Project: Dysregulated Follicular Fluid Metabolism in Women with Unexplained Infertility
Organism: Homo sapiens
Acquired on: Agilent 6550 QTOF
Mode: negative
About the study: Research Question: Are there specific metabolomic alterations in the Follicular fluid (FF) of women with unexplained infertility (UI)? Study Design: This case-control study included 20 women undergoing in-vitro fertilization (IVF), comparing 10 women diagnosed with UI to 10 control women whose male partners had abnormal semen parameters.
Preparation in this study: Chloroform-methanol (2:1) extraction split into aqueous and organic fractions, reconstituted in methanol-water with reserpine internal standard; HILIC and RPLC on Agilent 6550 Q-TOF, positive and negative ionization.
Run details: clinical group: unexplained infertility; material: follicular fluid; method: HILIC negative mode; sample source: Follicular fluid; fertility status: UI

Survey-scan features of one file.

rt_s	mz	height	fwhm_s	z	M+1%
750	427.0212	8.8e2	15	-	-
750	282.0408	7.5e2	59	-	-
750	205.0351	7.3e2	14	-	-
750	425.0104	6.4e2	5	-	-
750	467.0105	5.5e2	12	-	-
750	298.1576	5.3e2	14	-	-
750	481.0113	5.3e2	25	-	-
750	325.2387	5.1e2	25	-	-
750	291.0931	4.8e2	5	-	-
750	448.3072	4.7e2	10	-	-
750	491.0211	4.7e2	9	-	-
750	276.0492	4.6e2	14	-	-
750	477.0333	4.5e2	14	-	-
751	415.0112	1.1e3	46	-	-
751	213.0221	9.5e2	5	-	-
751	423.0093	7.0e2	11	-	-
751	461.0096	6.6e2	11	-	-
751	331.1772	5.5e2	19	-	-
751	179.8405	5.4e2	60	-	-
751	218.7793	3.5e2	10	-	-
752	431.0081	9.5e2	34	-	-
752	453.3233	7.3e2	49	-	-
752	483.3708	6.8e2	12	-	-
752	157.8629	6.0e2	16	-	-
752	459.0249	5.3e2	10	-	-
752	482.3569	4.9e2	9	-	-
752	157.0146	4.9e2	12	-	-
752	451.3112	4.2e2	9	-	-
754	378.9975	9.9e2	11	-	-
754	189.9909	9.8e2	72	-	-
754	171.0192	7.9e2	30	-	-
754	174.0414	7.2e2	18	-	-
754	525.2990	7.2e2	17	-	-
754	463.0126	6.9e2	14	-	-
754	461.3268	4.9e2	17	-	-
754	195.1010	4.7e2	26	-	-
754	115.0001	4.6e2	13	-	-
755	363.0010	1.0e3	9	-	-
755	108.0222	9.8e2	9	-	-
755	283.2638	9.5e2	93	-	-
755	107.0497	9.1e2	59	-	-
755	274.0822	8.9e2	15	-	-
755	313.1706	7.8e2	29	-	-
755	285.2075	6.2e2	35	-	-
755	419.0776	6.1e2	76	-	-
755	475.0172	5.6e2	13	-	-
755	477.0198	4.7e2	21	-	-
756	359.0940	8.9e2	9	-	-
756	413.0122	8.8e2	8	-	-
756	453.0076	5.6e2	20	-	-
756	327.1783	5.4e2	6	-	-
756	457.0217	5.2e2	20	-	-
756	469.0132	4.9e2	19	-	-
756	138.0199	4.7e2	9	-	-
756	455.3424	4.0e2	13	-	-
756	392.2888	3.9e2	21	-	-
759	176.0442	7.9e2	17	-	-
759	188.0086	7.9e2	62	-	-
759	102.9988	4.7e2	26	-	-
760	411.0105	1.0e3	25	-	-
760	445.0113	8.0e2	15	-	-
760	239.0896	8.0e2	15	-	-
760	451.0054	7.3e2	23	-	-
760	326.0644	6.0e2	20	-	-
760	441.0082	5.7e2	21	-	-
760	371.9066	5.2e2	11	-	-
760	188.0570	5.0e2	16	-	-
760	181.8371	4.9e2	18	-	-
760	365.2702	4.1e2	12	-	-
761	267.0737	8.8e2	18	-	-
761	405.0131	8.8e2	17	-	-
761	132.8995	7.8e2	91	-	-
761	439.0100	6.1e2	28	-	-
761	446.2907	5.5e2	27	-	-
761	493.0124	4.9e2	12	-	-
761	234.0030	4.6e2	12	-	-
761	174.9561	4.2e2	15	-	-
762	421.0075	9.3e2	39	-	-
762	370.0136	5.1e2	14	-	-
762	122.0230	3.8e2	7	-	-
763	409.0113	8.8e2	13	-	-
763	460.2920	8.4e2	39	-	-
763	190.0150	8.3e2	93	-	-
763	282.0388	7.4e2	22	-	-
763	258.8200	6.7e2	47	-	-
763	507.3679	6.1e2	22	-	-
764	418.9958	9.6e2	11	-	-
764	137.8912	7.1e2	73	-	-
764	157.8607	6.1e2	13	-	-
764	346.0869	5.9e2	21	-	-
764	161.0454	5.1e2	14	-	-
764	259.9218	4.7e2	11	-	-
766	377.0039	9.4e2	33	-	-
766	449.2556	8.2e2	33	-	-
766	419.0147	7.6e2	13	-	-
766	137.0247	7.3e2	28	-	-
766	196.8116	6.2e2	58	-	-
766	453.0202	4.9e2	20	-	-
766	509.3827	4.6e2	29	-	-
767	359.0189	8.9e2	17	-	-
767	374.9971	8.4e2	15	-	-
767	128.0105	6.7e2	37	-	-
767	275.0755	6.3e2	32	-	-
767	115.0009	5.4e2	16	-	-
767	134.9882	5.0e2	21	-	-
767	538.4192	4.1e2	7	-	-
768	121.0290	9.8e2	82	-	-
768	381.0075	9.7e2	13	-	-
768	403.0030	9.2e2	21	-	-
768	413.0013	8.6e2	13	-	-
768	619.2894	4.9e2	30	-	-
768	119.9463	4.7e2	16	-	-
768	241.7595	4.2e2	14	-	-
768	467.0047	4.2e2	14	-	-
771	135.9705	8.7e2	18	-	-
771	391.0147	8.0e2	12	-	-
771	165.0173	6.0e2	14	-	-
771	479.0092	5.9e2	11	-	-
771	238.0493	5.7e2	15	-	-
771	404.2905	5.1e2	9	-	-
771	407.2794	4.5e2	12	-	-
771	460.0798	4.0e2	11	-	-
771	569.2499	3.3e2	11	-	-
772	130.9930	1.0e3	22	-	-
772	449.0083	8.3e2	30	-	-
772	181.0097	8.2e2	20	-	-
772	157.8633	7.5e2	25	-	-
772	410.9965	6.5e2	17	-	-
772	271.0179	6.1e2	13	-	-
773	101.0234	7.5e2	65	-	-
773	167.0201	6.1e2	40	-	-
773	100.9448	6.0e2	11	-	-
773	234.0047	5.9e2	11	-	-
773	345.2085	4.8e2	19	-	-
773	409.2983	3.2e2	13	-	-
774	185.0009	1.0e3	29	-	-
774	379.0054	1.0e3	38	-	-
774	293.1758	9.0e2	23	-	-
774	212.9700	8.9e2	24	-	-
774	448.3066	8.6e2	21	-	-
774	177.0399	7.5e2	34	-	-
774	409.0095	7.1e2	13	-	-
774	108.9912	5.0e2	11	-	-
774	531.2837	3.9e2	20	-	-
777	352.9992	1.1e3	14	-	-
777	212.7824	9.4e2	18	-	-
777	176.8230	8.6e2	35	-	-
777	429.0119	7.4e2	11	-	-
777	257.0690	6.9e2	50	-	-
777	251.0344	6.1e2	13	-	-
777	253.8291	5.1e2	14	-	-
777	363.2499	3.8e2	15	-	-
779	433.0113	1.0e3	25	-	-
779	439.0013	7.7e2	23	-	-
779	123.0083	6.7e2	53	-	-
779	465.0096	6.1e2	16	-	-
779	392.2913	3.8e2	14	-	-
780	326.9986	1.0e3	13	-	-
780	635.0588	8.0e2	45	-	-
780	271.2279	8.0e2	51	-	-
780	145.0103	7.3e2	26	-	-
780	261.8134	6.3e2	56	-	-
780	248.0436	5.7e2	13	-	-
780	463.0032	5.5e2	20	-	-
780	507.3681	5.5e2	18	-	-
780	493.2443	3.4e2	11	-	-
782	178.8149	1.0e3	31	-	-
782	139.0019	8.5e2	23	-	-
783	234.9917	1.1e3	8	-	-
783	258.7324	9.1e2	20	-	-
783	283.2650	9.1e2	25	-	-
783	241.7551	5.5e2	15	-	-
783	249.9739	4.1e2	7	-	-
784	383.0050	1.0e3	9	-	-
784	374.9917	9.3e2	4	-	-
784	108.0216	6.9e2	25	-	-
784	463.0150	6.1e2	18	-	-
784	256.8223	5.5e2	8	-	-
784	122.0237	4.6e2	16	-	-
784	459.3230	4.2e2	24	-	-
785	210.9781	8.4e2	12	-	-
785	185.0039	7.8e2	16	-	-
785	217.8502	7.7e2	29	-	-
785	171.8289	7.5e2	20	-	-
785	262.7284	6.7e2	17	-	-
785	144.9919	6.5e2	5	-	-
785	329.0939	6.5e2	30	-	-
785	233.0675	6.0e2	7	-	-
785	115.0010	5.2e2	21	-	-
785	459.0196	4.5e2	7	-	-
785	156.9882	4.4e2	6	-	-
786	419.0091	7.9e2	17	-	-
786	370.1758	7.8e2	12	-	-
786	206.7882	5.6e2	18	-	-
786	108.9910	4.7e2	7	-	-
786	376.8669	4.5e2	23	-	-
786	511.0330	4.4e2	13	-	-
786	319.9968	4.2e2	15	-	-
787	306.9952	1.0e3	10	-	-
787	133.0143	7.9e2	32	-	-
